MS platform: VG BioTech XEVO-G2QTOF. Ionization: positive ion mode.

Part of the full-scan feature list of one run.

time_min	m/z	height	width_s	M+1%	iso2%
4.04	734.745	1.2e2	2	-	-
4.04	449.106	3.5e2	3	-	-
4.04	733.702	3.5e2	2	-	-
4.04	733.537	2.8e2	2	-	-
4.04	202.950	2.0e2	1	-	-
4.04	149.929	1.7e2	1	-	-
4.04	177.056	1.4e2	4	-	-
4.04	130.960	1.3e2	2	-	-
4.05	186.958	2.5e2	5	-	-
4.05	148.058	1.4e2	3	-	-
4.05	129.128	1.4e2	2	-	-
4.05	130.051	1.2e2	1	-	-
4.05	778.269	1.2e2	2	-	-
4.05	611.940	2.3e2	3	-	-
4.05	171.994	2.2e2	2	-	-
4.05	209.155	2.0e2	1	-	-
4.05	226.185	1.9e2	1	-	-
4.05	111.520	1.1e2	1	-	-
4.05	611.779	2.5e2	3	-	-
4.06	917.387	2.7e2	2	-	-
4.06	112.017	1.9e2	7	-	-
4.06	153.123	1.7e2	4	-	-
4.06	202.953	1.4e2	1	-	-
4.06	147.930	1.2e2	2	-	-
4.06	648.208	1.2e2	3	-	-
4.06	147.045	1.1e2	1	-	-
4.06	916.653	2.9e2	3	-	-
4.06	734.728	2.5e2	4	-	-
4.06	128.957	1.0e2	7	-	-
4.07	158.003	2.8e2	4	-	-
4.07	169.979	2.7e2	9	-	-
4.07	916.250	1.6e2	3	-	-
4.07	102.031	1.3e2	3	-	-
4.07	209.148	1.2e2	4	-	-
4.07	188.959	1.1e2	3	-	-
4.09	184.988	1.2e2	8	-	-
4.09	197.118	1.1e2	9	-	-
4.10	476.185	2.4e2	4	-	-
4.10	182.985	2.1e2	11	-	-
4.11	899.216	2.7e2	2	-	-
4.11	181.123	1.3e2	8	-	-
4.12	182.979	1.2e2	2	-	-
4.12	130.048	1.2e2	9	-	-
4.13	951.133	1.9e2	4	-	-
4.15	285.041	2.8e2	5	-	-
4.15	314.140	1.3e2	7	-	-
4.16	148.060	1.3e2	2	-	-
4.17	643.197	2.0e2	3	-	-
4.17	643.171	3.5e2	5	65	-
4.17	315.132	2.6e2	2	-	-
4.17	181.124	2.1e2	5	-	-
4.17	447.109	1.1e2	2	-	-
4.18	199.988	1.7e2	6	-	-
4.18	625.149	3.4e2	3	-	-
4.18	315.137	2.1e2	3	-	-
4.18	141.089	1.2e2	8	-	-
4.19	595.171	2.8e2	2	-	-
4.19	169.975	2.0e2	5	-	-
4.19	202.951	1.3e2	4	-	-
4.19	128.952	1.7e2	6	-	-
4.21	506.199	2.8e2	5	-	-
4.21	835.321	2.1e2	3	-	-
4.21	190.957	1.6e2	4	-	-
4.21	449.062	1.2e2	5	-	-
4.24	581.208	3.1e2	4	-	-
4.24	251.184	1.1e2	5	-	-
4.25	527.196	1.2e2	4	-	-
4.25	206.047	1.2e2	5	-	-
4.26	355.105	2.4e2	4	-	-
4.26	154.992	1.4e2	11	-	-
4.26	705.241	1.4e2	4	-	-
4.26	405.126	1.7e2	3	-	-
4.27	151.109	1.2e2	4	-	-
4.27	125.092	1.0e2	4	-	-
4.28	511.206	2.6e2	4	-	-
4.28	630.181	2.3e2	3	-	-
4.28	171.992	2.2e2	3	-	-
4.28	765.145	2.0e2	5	-	-
4.28	188.958	1.4e2	8	-	-
4.28	195.136	1.3e2	3	-	-
4.29	1174.361	2.8e2	2	-	-
4.29	739.134	2.4e2	2	-	-
4.29	493.189	1.9e2	3	-	-
4.29	548.212	1.4e2	3	-	-
4.30	611.146	2.3e2	4	-	-
4.30	591.154	1.8e2	4	44	-
4.30	1254.342	1.5e2	3	-	-
4.30	141.094	1.4e2	2	-	-
4.30	722.136	1.0e2	5	-	-
4.31	484.210	1.6e2	5	-	-
4.32	483.193	3.1e2	5	-	-
4.33	149.931	1.3e2	4	-	-
4.34	655.171	1.1e2	2	-	-
4.34	650.231	1.1e2	3	-	-
4.35	565.155	1.4e2	4	-	-
4.36	563.196	1.4e2	3	-	-
4.38	163.038	2.7e2	11	-	-
4.38	197.116	2.0e2	4	-	-
4.38	137.096	1.6e2	7	-	-
4.38	139.111	1.2e2	3	-	-
4.38	171.145	1.1e2	3	-	-
4.38	405.134	1.1e2	3	-	-
4.38	188.956	2.2e2	3	-	-
4.38	409.170	1.9e2	3	-	-
4.39	186.958	3.4e2	4	-	-
4.39	308.092	1.3e2	3	-	-
4.39	287.054	1.1e2	4	-	-
4.39	182.986	2.6e2	4	-	-
4.39	607.268	1.4e2	1	-	-
4.39	610.177	1.2e2	1	-	-
4.39	165.091	1.1e2	2	-	-
4.40	643.177	1.4e2	2	-	-
4.40	211.128	1.3e2	1	-	-
4.40	89.504	1.1e2	3	-	-
4.40	171.991	2.3e2	6	-	-
4.40	202.952	1.3e2	1	-	-
4.40	133.100	1.1e2	2	-	-
4.40	147.932	2.2e2	2	-	-
4.40	154.993	2.0e2	2	-	-
4.40	627.152	1.5e2	2	-	-
4.40	153.126	1.3e2	1	-	-
4.41	154.986	2.2e2	3	-	-
4.41	163.044	2.1e2	3	-	-
4.41	627.180	1.7e2	3	-	-
4.41	181.121	1.6e2	4	-	-
4.42	416.257	1.4e2	3	-	-
4.42	355.111	1.1e2	4	-	-
4.44	102.034	1.7e2	3	-	-
4.44	149.931	1.2e2	3	-	-
4.46	186.955	3.4e2	2	-	-
4.46	141.093	2.1e2	3	-	-
4.46	169.976	3.1e2	3	-	-
4.46	128.950	3.1e2	4	-	-
4.46	171.991	2.5e2	1	-	-
4.46	163.036	1.2e2	2	-	-
4.46	181.118	1.0e2	4	-	-
4.46	182.990	1.4e2	2	-	-
4.46	130.961	1.4e2	3	-	-
4.47	171.995	1.7e2	3	-	-
4.48	822.296	1.3e2	2	-	-
4.48	565.215	2.4e2	2	-	-
4.48	149.043	2.0e2	3	-	-
4.48	111.519	1.8e2	3	-	-
4.48	535.096	1.8e2	1	-	-
4.48	141.958	1.6e2	10	-	-
4.48	154.991	1.6e2	3	-	-
4.49	223.990	1.3e2	2	-	-
4.49	294.625	1.3e2	2	-	-
4.50	606.263	2.0e2	2	-	-
4.50	186.958	2.2e2	4	-	-
4.52	636.249	3.3e2	4	31	-
4.52	631.198	2.6e2	4	-	-
4.52	594.312	1.8e2	3	-	-
4.52	135.080	1.6e2	4	-	-
4.55	650.197	2.6e2	5	-	-
4.55	182.980	1.6e2	5	-	-
4.55	90.505	1.4e2	3	-	-
4.56	778.233	2.2e2	5	-	-
4.56	89.505	1.6e2	4	-	-
4.56	371.203	1.6e2	4	-	-
4.56	181.122	1.6e2	3	-	-
4.56	627.182	1.5e2	5	-	-
4.56	211.136	1.3e2	4	-	-
4.56	171.992	1.9e2	7	-	-
4.56	163.040	1.7e2	8	-	-
4.56	154.987	1.6e2	5	-	-
4.57	778.269	3.4e2	3	-	-
4.57	169.974	2.6e2	7	-	-
4.57	835.308	1.9e2	3	-	-
4.57	416.267	1.4e2	1	-	-
4.57	141.090	1.2e2	5	-	-
4.58	128.946	2.6e2	2	-	-
4.58	705.251	1.5e2	3	-	-
4.58	182.989	1.2e2	3	-	-
4.58	816.245	1.1e2	2	-	-
4.58	301.077	1.1e2	3	-	-
4.59	465.125	2.6e2	3	-	-
4.59	195.137	2.0e2	4	-	-
4.59	184.977	1.2e2	3	-	-
4.59	837.287	1.2e2	3	-	-
4.59	159.063	3.5e2	4	-	-
4.59	705.228	3.1e2	1	-	-
4.59	158.001	1.4e2	8	-	-
4.59	590.284	1.3e2	1	-	-
4.59	153.127	1.2e2	3	-	-
4.59	90.507	1.1e2	2	-	-
4.60	154.991	1.8e2	4	-	-
4.60	112.019	2.1e2	3	-	-
4.60	836.305	1.3e2	1	-	-
4.61	449.097	2.0e2	3	-	-
4.61	608.292	2.0e2	3	-	-
4.61	308.087	1.1e2	1	-	-
4.62	648.231	1.6e2	1	-	-
4.62	113.965	1.2e2	1	-	-
4.62	163.042	1.2e2	2	-	-
4.63	141.958	1.6e2	3	-	-
4.63	169.972	1.4e2	2	-	-
4.63	186.955	3.0e2	5	-	-
4.63	777.272	3.0e2	2	-	-
4.63	182.985	2.3e2	6	-	-
4.63	169.981	2.3e2	3	-	-
4.63	158.004	2.0e2	2	-	-
4.63	449.120	1.7e2	3	-	-
4.63	128.945	1.3e2	1	-	-
4.63	863.767	1.3e2	2	-	-
4.63	112.015	2.8e2	1	-	-
4.63	625.145	2.5e2	1	-	-
4.63	211.128	2.0e2	1	-	-
4.63	102.032	1.9e2	1	-	-
4.63	139.112	1.3e2	2	-	-
4.63	251.137	1.2e2	2	-	-
4.63	199.131	1.1e2	2	-	-
4.64	236.143	2.5e2	3	-	-
4.64	119.085	1.3e2	2	-	-
4.64	650.235	2.4e2	1	-	-
4.65	186.959	2.0e2	6	-	-
4.65	243.086	2.8e2	3	-	-
4.65	509.178	1.8e2	5	-	-
4.65	581.220	1.5e2	2	-	-
4.66	777.223	1.7e2	2	58	-
4.66	191.143	1.1e2	4	-	-
4.66	649.219	3.6e2	3	-	-
4.66	609.168	1.1e2	5	-	-
4.67	112.017	2.7e2	5	-	-
4.70	163.036	1.7e2	3	-	-
4.70	110.520	1.3e2	5	-	-
4.70	89.508	1.3e2	3	-	-
4.70	99.080	1.1e2	4	-	-
4.70	190.959	1.1e2	3	-	-
4.70	511.196	1.0e2	3	-	-
4.71	836.284	2.8e2	2	47	-
4.71	330.132	1.4e2	3	-	-
4.71	186.956	3.0e2	4	-	-
4.71	877.958	2.2e2	1	-	-
4.71	188.955	1.8e2	4	-	-
4.71	158.004	1.6e2	5	-	-
4.72	816.260	3.2e2	2	-	-
4.72	130.963	2.6e2	5	-	-
4.72	732.141	2.0e2	5	-	-
4.72	609.160	1.9e2	1	-	-
4.72	836.253	1.5e2	2	-	-
4.72	125.098	1.2e2	5	-	-
4.72	732.321	1.1e2	2	-	-
4.72	199.988	1.1e2	3	-	-
4.72	877.348	1.1e2	2	-	-
4.72	625.162	1.1e2	1	-	-
4.72	527.204	1.9e2	1	-	-
4.72	878.362	1.8e2	2	-	-
4.73	163.042	1.3e2	1	-	-
4.73	731.643	3.3e2	3	-	-
4.73	128.951	3.0e2	2	-	-
4.73	692.231	2.5e2	3	-	-
4.73	878.569	2.5e2	2	-	-
4.73	877.592	2.4e2	3	-	-
4.73	547.200	1.4e2	3	-	-
4.73	154.988	1.1e2	2	-	-
4.74	877.580	3.1e2	2	-	-
4.74	509.181	1.8e2	4	-	-
4.74	620.262	1.3e2	3	-	-
4.74	593.174	1.2e2	2	-	-
4.74	1096.734	1.1e2	3	-	-
4.74	1097.215	1.3e2	4	-	-
4.74	209.153	1.2e2	2	-	-
4.75	878.194	2.7e2	3	-	-
4.75	643.172	1.6e2	2	-	-
4.75	112.018	3.3e2	2	-	-
4.75	877.555	2.4e2	4	-	-
4.75	171.995	2.2e2	4	-	-
4.75	1006.915	1.9e2	3	-	-
4.75	1341.551	1.4e2	2	-	-
4.75	731.824	1.4e2	5	-	-
4.75	877.362	1.3e2	3	-	-
4.75	705.224	1.3e2	3	-	-
4.75	606.268	1.1e2	3	-	-
4.76	877.792	3.5e2	2	-	-
4.76	1007.158	1.9e2	6	-	-
4.76	1006.673	1.8e2	3	-	-
4.76	211.128	1.6e2	3	-	-
4.76	1341.881	1.4e2	3	-	-
4.76	692.244	3.3e2	3	-	-
4.76	731.801	2.6e2	4	48	-
4.76	89.504	1.4e2	3	-	-
4.77	1007.393	1.9e2	3	-	-
4.77	157.999	1.2e2	5	-	-
4.78	821.273	2.6e2	5	-	-
4.78	731.982	2.5e2	4	-	-
4.78	878.155	1.8e2	4	-	-
4.78	634.206	1.5e2	3	-	-
4.78	510.185	1.4e2	5	-	-
4.78	635.229	1.2e2	3	-	-
4.78	436.104	1.1e2	2	-	-
4.78	285.633	2.6e2	3	54	-
4.78	821.322	1.7e2	4	-	-
4.79	211.122	1.8e2	4	-	-
4.79	433.103	1.4e2	2	-	-
4.79	147.931	1.3e2	4	-	-
4.79	190.957	1.0e2	9	-	-
4.81	588.250	1.9e2	3	-	-
4.81	149.930	1.7e2	10	-	-
4.81	779.285	1.0e2	6	-	-
4.82	837.269	2.2e2	3	-	-
4.82	821.303	1.6e2	8	-	-
4.82	154.987	1.3e2	9	-	-
4.82	111.983	1.1e2	4	-	-
4.83	444.097	2.0e2	5	74	-
4.83	449.238	1.9e2	4	-	-
4.86	467.244	2.7e2	4	-	-
4.86	566.234	2.3e2	5	-	-
4.86	245.114	2.1e2	4	-	-
4.86	519.205	1.9e2	5	-	-
4.87	207.159	2.0e2	5	-	-
4.88	650.229	2.3e2	6	66	-
4.88	169.977	2.2e2	9	-	-
4.88	527.182	1.6e2	6	-	-
4.88	630.190	1.5e2	3	-	-
4.89	102.032	1.2e2	7	-	-
4.90	593.172	1.3e2	3	-	-
4.90	689.242	2.3e2	4	-	-
4.90	655.159	1.1e2	2	-	-
4.92	457.205	2.4e2	3	-	-
4.92	609.165	2.3e2	1	-	-
4.92	545.200	2.1e2	2	38	-
4.92	195.138	1.9e2	2	-	-
4.92	509.182	1.5e2	2	-	-
4.92	779.282	2.0e2	2	-	-
4.92	819.252	1.4e2	6	-	-
4.92	209.152	1.3e2	7	-	-
4.92	188.955	1.1e2	4	-	-
4.92	154.992	1.1e2	2	-	-
4.93	439.190	2.2e2	3	-	-
4.93	581.205	3.5e2	5	-	-
4.93	191.141	1.9e2	3	-	-
4.93	197.117	1.2e2	2	-	-
4.94	527.189	3.2e2	2	-	-
4.94	763.264	1.4e2	3	-	-
4.94	582.220	1.3e2	2	-	-
4.94	190.955	1.2e2	3	-	-
4.94	199.986	1.1e2	3	-	-
4.94	609.162	1.5e2	2	-	-
4.95	182.984	1.5e2	3	-	-
4.96	169.971	1.4e2	3	-	-
4.96	818.282	1.4e2	1	-	-
4.96	620.269	1.4e2	3	-	-
4.96	545.195	1.3e2	1	-	-
4.96	611.180	1.1e2	2	-	-
4.96	394.126	2.8e2	1	-	-
4.96	184.985	2.1e2	3	-	-
4.96	154.992	1.6e2	3	-	-
4.96	111.522	1.3e2	5	-	-
4.97	630.270	1.6e2	3	-	-
4.97	148.061	1.2e2	4	-	-
5.01	128.950	2.7e2	4	-	-
5.01	837.267	1.1e2	4	-	-
5.01	169.976	1.9e2	1	-	-
5.01	147.932	1.8e2	3	-	-
5.01	158.001	1.7e2	7	-	-
5.01	90.506	1.3e2	2	-	-
5.01	609.169	3.3e2	3	-	-
5.01	186.958	2.9e2	3	-	-
5.01	89.505	1.5e2	1	-	-
5.01	184.982	1.2e2	2	-	-
5.02	835.279	2.7e2	1	-	-
5.02	171.990	1.3e2	3	-	-
5.02	186.955	2.7e2	6	-	-
5.02	449.110	2.2e2	5	-	-
5.02	169.122	1.5e2	6	-	-
5.02	184.990	1.1e2	4	-	-
5.02	834.292	2.5e2	3	-	-
5.02	102.033	1.3e2	7	-	-
5.02	182.985	1.2e2	1	-	-
5.03	110.019	2.8e2	3	-	-
5.03	563.196	1.8e2	3	-	-
5.03	778.260	1.4e2	3	-	-
5.04	171.150	2.1e2	5	-	-
5.04	591.169	1.0e2	4	-	-
5.05	125.095	1.2e2	8	-	-
5.05	764.139	1.1e2	3	-	-
5.06	529.211	3.2e2	4	-	-
5.06	761.129	3.0e2	4	-	-
5.06	610.144	2.3e2	3	-	-
5.06	765.125	1.6e2	5	-	-
5.06	737.110	1.2e2	7	-	-
5.07	648.170	2.6e2	4	-	-
5.07	1152.347	2.2e2	4	73	-
5.07	491.185	1.8e2	5	-	-
5.07	153.126	1.7e2	3	-	-
5.07	225.144	1.6e2	6	-	-
5.07	581.217	1.3e2	7	-	-
5.09	763.129	3.5e2	10	-	-
5.09	610.168	3.1e2	4	-	-
5.09	1250.336	1.9e2	6	73	-
5.09	191.144	1.6e2	9	-	-
5.09	547.216	1.6e2	4	-	-
5.09	149.930	1.3e2	13	-	-
5.10	666.187	3.0e2	7	-	-
5.10	1257.377	2.1e2	5	-	-
5.10	1171.366	1.3e2	6	-	-
5.11	635.220	2.7e2	7	-	-
5.11	763.145	2.2e2	7	-	-
5.11	547.193	1.5e2	7	-	-
